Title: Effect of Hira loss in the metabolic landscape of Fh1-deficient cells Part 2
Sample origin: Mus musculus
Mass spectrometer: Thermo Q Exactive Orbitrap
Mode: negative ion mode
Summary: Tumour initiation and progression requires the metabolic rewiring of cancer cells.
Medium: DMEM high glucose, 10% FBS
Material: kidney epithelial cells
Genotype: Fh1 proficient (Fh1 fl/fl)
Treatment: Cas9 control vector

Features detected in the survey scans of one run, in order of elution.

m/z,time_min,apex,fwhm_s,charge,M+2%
94.981,23.34,8.5e5,24,-,-
96.970,23.41,6.6e5,9,-,-
115.040,23.41,4.2e5,24,-,-
118.051,23.41,1.9e5,12,-,-
134.061,23.43,2.5e5,65,-,-
138.020,23.47,8.4e5,26,-,-
89.025,23.54,6.2e5,52,-,-
138.020,23.66,7.8e5,9,-,-
96.970,23.69,6.2e5,8,-,-
118.051,23.69,2.2e5,15,-,-
73.030,23.71,6.2e5,25,-,-
96.970,23.77,6.3e5,23,-,-
115.040,23.77,4.0e5,15,-,-
102.056,23.79,2.5e5,47,-,-
117.019,23.81,4.6e5,20,-,-
94.981,23.85,7.8e5,13,-,-
138.020,23.92,7.7e5,13,-,-
115.040,23.94,3.4e5,5,-,-
115.040,24.00,3.8e5,6,-,-
89.025,24.03,6.0e5,43,-,-
118.051,24.03,1.9e5,48,-,-
115.040,24.15,3.8e5,11,-,-
138.020,24.24,8.4e5,22,-,-
94.981,24.24,8.3e5,13,-,-
115.040,24.28,3.8e5,5,-,-
100.986,24.30,3.4e5,22,-,-
115.040,24.39,3.5e5,6,-,-
96.970,24.49,5.8e5,14,-,-
106.041,24.51,2.4e5,9,-,-
73.030,24.56,6.2e5,59,-,-
115.040,24.56,4.1e5,14,-,-
94.981,24.64,8.1e5,19,-,-
100.986,24.64,3.7e5,22,-,-
89.025,24.79,5.6e5,19,-,-
138.020,24.83,8.3e5,33,-,-
